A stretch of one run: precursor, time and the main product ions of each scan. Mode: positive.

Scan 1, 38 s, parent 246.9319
strong (>30%): 143.0109 143.9839 159.0075 171.9054 186.9282 187.0035
medium (5-30%): 79.0154 90.9026 108.9149 109.9780 125.0008 125.9721 126.9249 140.9978 153.8941 168.9192 168.9906 189.9134 204.9344
weak (<5%): 144.9353 173.8976 187.9300

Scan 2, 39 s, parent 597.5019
strong (>30%): 519.4919 528.4971
medium (5-30%): 95.0073 136.9752 152.9525 154.9868 155.9337 170.9612 247.9320 254.9711 451.5073 454.9369 498.4978 507.5020 508.0040 520.0018 529.0009 537.5069 545.4870 545.5278 545.9720 565.9605

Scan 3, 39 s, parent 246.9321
strong (>30%): 143.0131 143.9850 159.0075 171.9058 186.9294 187.0015
medium (5-30%): 90.9052 108.9119 123.0041 125.0017 126.9237 140.9954 153.8939 166.9936 168.9184 168.9901 171.9781 189.9156
weak (<5%): 141.9929 157.0060 173.9066 174.9369

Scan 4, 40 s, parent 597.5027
strong (>30%): 519.4949 528.4970
medium (5-30%): 95.0112 136.9757 154.9862 170.9592 395.4806 451.4884 498.4865 507.5095 519.9987 529.0005 529.5035 537.5015 545.9971 565.9644
weak (<5%): 172.9992 247.9344 411.9547 442.4960 489.4714 508.0126

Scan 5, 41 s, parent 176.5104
strong (>30%): 86.0029 95.0095 104.0141
medium (5-30%): 86.9946 96.0018 116.0060 125.0113 146.0086
weak (<5%): 76.9976 97.0043 105.0141 107.0010 118.0004

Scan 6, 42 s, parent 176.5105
strong (>30%): 95.0095 104.0150 116.0061
medium (5-30%): 86.0036 86.9946 96.0034 118.0003 125.0115 146.0083
weak (<5%): 76.9969 77.9899 107.0006 117.0004 137.0021

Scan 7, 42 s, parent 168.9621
strong (>30%): 87.0214 100.0017 101.0027 101.9952 109.0141 110.0050 112.0019
medium (5-30%): 79.0212 83.9863 102.9722 102.9988 108.0177 109.9838 111.0074 119.0098 122.9901 131.0066 137.0112 138.0247 140.9865 156.9751 159.0108

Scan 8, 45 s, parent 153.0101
strong (>30%): 97.0069 141.0168
medium (5-30%): 78.9962 90.9808 101.0138 104.9945 106.9741 108.9911 109.0118 110.0182 118.0156 122.9719 123.0056 138.9651 138.9969 140.9818 141.9905
weak (<5%): 87.9068 92.9386 118.9091 126.9595 141.9383

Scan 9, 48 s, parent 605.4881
strong (>30%): 152.9475 170.9580 545.4895
medium (5-30%): 137.9213 155.9334 168.9628 172.9583 173.9430 175.9900 188.9681 247.9340 536.4908 545.9904 546.4906 565.9643 566.4835 575.4936
weak (<5%): 489.4784 544.4938 566.9738 575.9902 576.4956

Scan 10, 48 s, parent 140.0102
strong (>30%): 97.0071 99.0025
medium (5-30%): 78.9955 79.0118 80.9953 88.9889 94.9837 104.9637 107.9456 108.9668 110.9696 117.0181 119.9887 125.9226 126.9840
weak (<5%): 127.9877

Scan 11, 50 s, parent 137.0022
strong (>30%): 86.9938 95.0095 95.9996 104.0151 125.0117
medium (5-30%): 70.9558 71.0806 76.9999 77.9560 77.9878 86.0025 86.9661 87.9986 94.9861 97.0050 102.9558 105.0034 106.9987 116.0065 118.9939 120.9743 121.0627

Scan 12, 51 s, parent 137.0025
strong (>30%): 86.9935 95.0091 95.9987 104.0147
medium (5-30%): 72.9928 77.9841 86.0033 86.9191 87.9321 97.0003 116.0050 125.0146
weak (<5%): 72.9401 79.0207 89.9989 90.0244 96.0193 108.0044 109.9851 118.9477 120.9637

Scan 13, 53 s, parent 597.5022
strong (>30%): 519.4953 528.4990
medium (5-30%): 154.9875 170.9575 175.9881 433.5040 498.5006 508.0100 528.9956 529.4942 537.5045 545.4888 545.9617 565.9677
weak (<5%): 152.9445 321.9355 332.2180 418.9887 433.9469 451.4894 472.4936 519.9906

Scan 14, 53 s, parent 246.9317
strong (>30%): 143.0124 153.8957 159.0071 171.9048 186.9297 187.0031
medium (5-30%): 90.9035 99.0015 108.9112 123.0045 125.0015 126.9256 140.9965 143.9818 157.0149 160.0088 168.9169 168.9919 177.0201 188.0028 189.9147
weak (<5%): 204.9395

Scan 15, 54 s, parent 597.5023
strong (>30%): 528.5015 529.0044
medium (5-30%): 154.9854 170.9560 247.9336 395.4829 442.4943 451.4959 507.5025 519.4893 519.9904 530.4920 537.4982 545.4834 545.9611 546.0009 565.9736
weak (<5%): 152.9481 175.9949 321.9261 433.9543 481.4937

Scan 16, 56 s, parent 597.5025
strong (>30%): 519.4922 528.4955
medium (5-30%): 95.0139 136.9043 136.9751 154.9867 170.9589 246.9282 247.9347 433.9469 498.4952 507.5034 519.6838 519.9979 528.9962 529.5008 537.5075 538.0193 545.4960 545.9402 565.9626 566.9528

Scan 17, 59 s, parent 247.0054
strong (>30%): 143.0117 143.9836 153.8955 159.0075 168.9925 171.9059 186.9286 187.0023
medium (5-30%): 90.9032 108.9139 124.9997 140.9983 168.9163 187.9335 189.9169
weak (<5%): 109.9781 126.9274 141.0231 158.9525 169.9177 188.9242 204.9449

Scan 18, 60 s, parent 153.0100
strong (>30%): 78.9969 97.0071 101.0150 123.0072 141.0153
medium (5-30%): 74.9324 82.0439 89.9041 104.9540 104.9949 108.9881 110.0188 114.9932 115.0138 118.0184 122.9725 125.0021 127.8790 139.0035 140.9555 140.9809 141.9794

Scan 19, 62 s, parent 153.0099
strong (>30%): 97.0083 101.0144 140.9810
medium (5-30%): 78.9967 98.9477 104.9958 108.9921 110.0199 118.0167 122.9716 123.0085 124.9778 131.0154 139.0006 141.0184 141.9879 142.9958
weak (<5%): 82.0071 92.9490 106.9723 114.0026 126.0103

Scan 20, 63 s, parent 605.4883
strong (>30%): 152.9478 170.9583 545.4891
medium (5-30%): 95.0109 137.9246 155.9347 168.9641 171.9603 172.9565 173.9448 188.9693 247.9307 321.9283 489.4856 527.4872 536.4799 545.9908 546.4955 565.9680 566.4908 575.4945
weak (<5%): 319.9341

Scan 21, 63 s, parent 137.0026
strong (>30%): 86.9939 95.0093 96.0020 104.0150
medium (5-30%): 74.0123 77.9872 79.0184 80.9940 87.9914 90.9421 97.0032 99.0077 100.9354 102.9441 103.9244 105.0190 108.0160 109.9852 116.0055 125.0011
weak (<5%): 102.0020 118.9935

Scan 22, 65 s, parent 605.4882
strong (>30%): 152.9479 170.9584 545.4898
medium (5-30%): 95.0110 137.9245 155.9347 171.9620 173.9459 188.9688 247.9326 321.9297 545.9911 546.4830 565.9695 575.4894
weak (<5%): 150.9516 153.9444 168.9642 245.9380 453.9492 546.9907 566.4908

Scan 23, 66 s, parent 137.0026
strong (>30%): 77.9867 86.9928 95.0100 95.9990 104.0148
medium (5-30%): 73.9797 76.9973 85.9918 86.0079 87.9923 94.9803 97.0050 100.9903 101.0087 107.9892 108.0126 113.0188 116.0060 125.0126
weak (<5%): 78.9818 105.0113 117.9993

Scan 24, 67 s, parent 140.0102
strong (>30%): 79.0004 88.9928 99.0038 106.9566
medium (5-30%): 96.9638 97.0088 97.9864 104.9572 109.9770 110.0102 116.9649

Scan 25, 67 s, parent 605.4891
strong (>30%): 152.9487 170.9579 545.4896
medium (5-30%): 137.9236 150.9516 154.9429 155.9333 171.9619 172.9510 173.9448 188.9695 247.9301 250.9142 489.4875 536.4728 545.9928 546.4890 566.4903 575.4935
weak (<5%): 321.9281 544.4993 565.9691

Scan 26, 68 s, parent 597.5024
strong (>30%): 528.4976
medium (5-30%): 154.9834 172.9954 451.5027 472.4897 498.4943 507.5051 519.4929 519.9836 528.9977 529.4991 537.5060 538.0073 545.4889 546.4828 565.9730
weak (<5%): 247.9265 248.9171 383.1667 442.4792 507.9983 566.9737

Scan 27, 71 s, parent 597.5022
strong (>30%): 519.4892 528.4971
medium (5-30%): 136.9734 152.9488 154.9844 170.9577 256.9689 451.4955 451.9751 472.4978 498.4959 507.5064 519.5574 529.0020 529.4985 537.4896 545.4930 565.9732
weak (<5%): 433.4733 442.4905 498.9960 508.0247

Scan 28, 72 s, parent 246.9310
strong (>30%): 159.0073 171.9063 186.9310 187.0035
medium (5-30%): 124.9997 125.9740 140.9968 141.0169 143.0128 143.9839 153.8950 161.9875 168.9172 168.9920 189.9123
weak (<5%): 90.9037 108.9156 109.9762 126.9232 142.9768 185.0096 188.9283

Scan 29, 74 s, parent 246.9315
strong (>30%): 90.9020 143.0132 143.9840 159.0078 168.9184 168.9926 171.9056 186.9288 187.0013
medium (5-30%): 99.0024 109.9758 119.0525 125.0028 125.9755 126.9226 140.9952 153.8944 166.9955 168.9647 171.9787 189.9188 204.9388

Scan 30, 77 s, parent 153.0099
strong (>30%): 78.9964 97.0084 140.9807 141.0169
medium (5-30%): 74.9300 79.0203 89.9054 89.9404 90.9501 92.0087 95.0296 99.0112 101.0144 102.0070 108.9883 110.0195 118.0151 123.0087 132.0136 138.9535 139.0013 141.9874

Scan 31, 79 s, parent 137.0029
strong (>30%): 86.9916 95.0089 95.9998 104.0143 116.0059
medium (5-30%): 77.9847 80.9992 86.0030 88.9578 90.9475 95.1279 95.8579 102.9478 104.9962 107.9975 125.0095 134.9782

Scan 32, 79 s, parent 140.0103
strong (>30%): 97.0082 99.0056 106.9886 109.0042 118.0157 124.9647
medium (5-30%): 75.9721 108.8992 109.9478 110.0088 111.0083 116.9619 117.0126

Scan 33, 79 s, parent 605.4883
strong (>30%): 152.9484 170.9577 545.4894
medium (5-30%): 137.9226 154.9456 155.9340 168.9651 171.9570 172.9543 173.9454 188.9685 247.9345 254.9719 321.9345 536.4842 545.9942 565.9658 566.4894 575.4908
weak (<5%): 153.9505 536.9946 575.9916

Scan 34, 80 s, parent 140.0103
strong (>30%): 97.0070
medium (5-30%): 78.9960 80.9431 80.9930 88.9888 90.9884 94.9753 98.9970 107.0066 117.0160 123.0042 124.9983

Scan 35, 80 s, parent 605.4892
strong (>30%): 152.9489 170.9586 545.4929
medium (5-30%): 137.9234 150.9522 155.9348 168.9600 173.9456 188.9682 247.9349 453.9497 527.4724 536.4844 545.9882 546.4868 565.9589 566.4831 575.4943
weak (<5%): 95.0097 250.9130 544.9960 566.9728

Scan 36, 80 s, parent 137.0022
strong (>30%): 86.9937 95.0094 95.9978
medium (5-30%): 76.9989 77.9867 86.0037 87.9277 97.0005 102.9562 104.0133 109.9869 113.0202 116.9723 118.9473 125.0126
weak (<5%): 95.0966 109.9598 120.9619

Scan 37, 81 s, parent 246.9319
strong (>30%): 143.9822 159.0087 171.9054 187.0033
medium (5-30%): 97.0085 99.0036 109.9768 125.0009 140.9968 143.0114 153.8952 157.0104 168.9167 168.9918 186.9273 189.9147 204.9367
weak (<5%): 90.9012 108.9130 118.9086 158.9394 171.8707

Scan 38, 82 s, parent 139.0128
strong (>30%): 97.0079
medium (5-30%): 78.9959 88.9923 99.0104 100.9989 108.0166 109.0163 122.9702
weak (<5%): 78.9671 79.0223 87.9980 89.9965 95.0063 101.9871 102.9842 105.9566 105.9908 108.9907 115.9992 119.9133 120.9942 127.9740

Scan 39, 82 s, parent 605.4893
strong (>30%): 152.9483 170.9581 545.4902
medium (5-30%): 137.9239 150.9531 155.9336 172.9556 173.9481 188.9691 247.9325 489.4804 544.4901 545.9931 546.4859 565.9647 566.4900 575.4890
weak (<5%): 153.9434 168.9625 265.9462 453.9487 566.9575

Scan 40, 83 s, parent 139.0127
strong (>30%): 97.0078
medium (5-30%): 78.9958 79.0201 88.9799 88.9942 94.0054 99.0051 104.9599 109.0125 110.0092 118.0165 122.9692
weak (<5%): 86.9925 95.0094 100.9970

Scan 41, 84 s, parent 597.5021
strong (>30%): 528.4985
medium (5-30%): 136.9775 152.9485 170.9570 451.4983 481.4927 498.5027 507.5027 519.4924 529.0032 529.4982 537.5050 545.4884 545.9360 545.9865 565.9670
weak (<5%): 154.9848 172.9945 472.5099 520.0020 520.4974 537.9993

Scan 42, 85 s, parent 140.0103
strong (>30%): 78.9959 97.0080 99.0029
medium (5-30%): 80.9924 88.9865 96.9664 101.0102 104.9619 111.0038 120.9885 122.9677 124.9636 124.9961 127.9522 130.0213 132.0326 136.9306 137.9587 137.9904

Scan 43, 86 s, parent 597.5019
strong (>30%): 528.4971
medium (5-30%): 95.0098 136.9755 152.9479 154.9894 170.9588 247.9353 341.9374 386.4780 395.4872 442.4957 451.4937 489.4948 498.4975 507.4946 519.4883 528.9977 529.4987 537.4949 565.9594
weak (<5%): 433.9433 519.9858

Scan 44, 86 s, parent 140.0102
strong (>30%): 97.0073 99.0042
medium (5-30%): 76.9618 78.9966 80.9950 88.9964 90.9911 92.9781 93.9795 104.9627 116.9650 120.9845 125.0023 125.9745 127.9496

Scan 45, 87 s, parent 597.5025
strong (>30%): 528.5018
medium (5-30%): 136.9749 154.9859 172.9938 256.9684 451.4933 454.9389 498.5076 519.4897 519.6900 519.7247 528.4369 529.0021 529.5037 529.9787 537.4976 545.9610 565.9728
weak (<5%): 244.9858 264.1583 337.9121 451.9943

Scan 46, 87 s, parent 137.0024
strong (>30%): 77.9887 86.0046 86.9944 95.0093 95.9993 104.0159 116.0079
medium (5-30%): 87.9285 90.9452 92.9895 99.0015 103.9937 104.9347 107.9909
weak (<5%): 87.9881 100.9800

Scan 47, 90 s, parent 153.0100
strong (>30%): 97.0080 141.0126
medium (5-30%): 78.9945 79.0209 88.9957 92.0109 101.0140 106.9763 109.0117 110.0053 122.9689 123.0088 124.9842 132.0166 138.9928 140.9799 141.9886
weak (<5%): 100.9413 104.9578 104.9981 108.9931 118.0159

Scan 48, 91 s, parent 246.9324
strong (>30%): 143.0121 153.8950 159.0079 168.9157 168.9924 171.9039 186.9274 187.0042
medium (5-30%): 80.9902 90.9002 108.9176 109.9733 125.0024 126.9251 140.9966 143.9851 154.8957 158.9818 188.0060 204.9340
weak (<5%): 185.0021 187.9131

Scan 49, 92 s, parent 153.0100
strong (>30%): 97.0078 140.9803 141.0171
medium (5-30%): 74.9313 78.9969 87.9049 90.9487 95.0177 100.9455 100.9929 101.0132 106.9737 106.9935 108.9906 109.0103 110.0209 118.0185 122.9653 134.9252 137.9316 139.0001 141.9851

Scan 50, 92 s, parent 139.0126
strong (>30%): 97.0083
medium (5-30%): 78.9955 90.9791 100.0014 102.9751 104.9579 105.9644 108.9915 115.0179 122.9688 123.0041
weak (<5%): 79.0213 86.9950 99.0024 102.9971 107.9845 108.9347 120.9898

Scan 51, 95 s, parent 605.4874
strong (>30%): 152.9483 170.9580 545.4897
medium (5-30%): 137.9247 155.9350 168.9646 171.9591 173.9458 188.9689 247.9286 259.9277 299.9405 319.9352 489.4834 527.4793 536.4829 544.4897 545.9929 546.4908 565.9682 575.4924 576.5054

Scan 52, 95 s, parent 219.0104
strong (>30%): 143.9831 159.0070
medium (5-30%): 97.0089 99.0082 107.9649 110.9894 114.0506 117.0179 122.9916 125.9738 134.9560 140.9953 143.9285 152.9706 158.9527 166.9995 219.0112
weak (<5%): 72.9368 108.9900 120.9438 176.1200 176.9729

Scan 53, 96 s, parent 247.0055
strong (>30%): 143.0121 143.9857 159.0069 168.9187 168.9931 171.9074 186.9274 187.0024
medium (5-30%): 78.9977 90.9024 99.0037 117.0123 118.9062 125.0030 125.9724 140.9975 142.0066 153.8948 171.9808 189.9174 204.9410
weak (<5%): 142.9749

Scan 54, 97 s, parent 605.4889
strong (>30%): 152.9479 170.9584 545.4890
medium (5-30%): 137.9272 155.9357 173.9438 188.9686 247.9333 536.4828 544.4894 545.9886 546.4897 566.4833 575.4879
weak (<5%): 123.9920 150.9523 154.9494 168.9604 321.9289 489.4838 565.9633 576.0068

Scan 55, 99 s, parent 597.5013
strong (>30%): 519.4957 528.4963
medium (5-30%): 136.9746 172.9976 247.9335 395.4868 498.4922 529.0010 529.4996 537.5103 545.4856 545.9577 565.9597 566.9409
weak (<5%): 154.9861 155.9304 431.9210 442.4941 451.9525 507.4991 519.7209 519.9970

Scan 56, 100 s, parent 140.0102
strong (>30%): 97.0101 99.0033 124.9645
medium (5-30%): 78.9959 79.9935 80.9906 90.9873 91.9200 108.0127 108.9915 109.1229 115.0140 116.9546 118.9932 119.0137 122.9854 136.9771

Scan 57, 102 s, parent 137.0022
strong (>30%): 86.9931 95.0094 95.9997 104.0142
medium (5-30%): 77.9864 86.0023 88.9334 95.9529 95.9631 97.0053 105.0008 116.0066
weak (<5%): 74.0144 78.0154 88.9923 92.9921 94.9255 95.0506 100.0020 112.9684 116.9093 120.9644

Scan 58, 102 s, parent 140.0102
strong (>30%): 97.0076 99.0039
medium (5-30%): 76.9637 78.9991 79.0256 80.9936 87.0013 89.9926 90.9888 110.9501 117.0153 120.0223 122.0201 124.9637 125.9755 127.9713

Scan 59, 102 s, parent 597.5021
strong (>30%): 528.4961 528.9956
medium (5-30%): 136.9761 170.9578 451.4937 507.5019 519.4932 537.5071 538.0082 545.4832 545.9490 565.9684
weak (<5%): 154.9863 155.9388 247.9356 339.9445 395.4850 404.4926 472.4908 520.4863 529.4940

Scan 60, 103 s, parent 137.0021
strong (>30%): 86.9928 95.0083 95.9986
medium (5-30%): 76.9985 77.9888 86.0021 87.9952 94.9831 104.0149 116.0087 125.0106
weak (<5%): 74.0143 76.0374 78.0866 90.0048 90.9502 90.9711 92.9484 97.0043 110.9987 120.9657 121.9904

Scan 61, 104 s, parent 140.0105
strong (>30%): 78.9964 88.9939 97.0080 99.0027 117.0131 124.9653
medium (5-30%): 92.9894 101.0060 101.9963 102.0871 103.9989 104.9598 105.9683 109.0058 110.0089 110.9850 118.0181 119.0139 122.9765 124.9951 125.9635

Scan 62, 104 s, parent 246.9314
strong (>30%): 143.0130 153.8944 159.0062 168.9919 171.9041 186.9287 187.0025
medium (5-30%): 90.9023 97.0090 105.0368 125.0008 125.9704 126.9222 140.9966 143.9846 144.9320 166.9969 168.9167 189.9122 204.9357
weak (<5%): 100.9946 108.9150

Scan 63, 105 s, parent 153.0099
strong (>30%): 97.0070 101.0156 110.0217 123.0092 140.9781 141.0158
medium (5-30%): 74.9310 79.0200 84.0031 91.9873 99.0102 104.9949 106.9726 108.9907 109.0103 118.0169 122.9675 123.9751 132.0149 138.9998 141.9863 146.9410

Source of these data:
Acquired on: Maxis II HD Bruker q-TOF
Preparation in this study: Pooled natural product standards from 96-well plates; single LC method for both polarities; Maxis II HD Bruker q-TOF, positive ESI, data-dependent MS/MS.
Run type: standard
Data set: NIH NPAC ACONN Natural Products 2179 Standards analyzed by untargeted LC-MS/MS in positive ion mode part 2
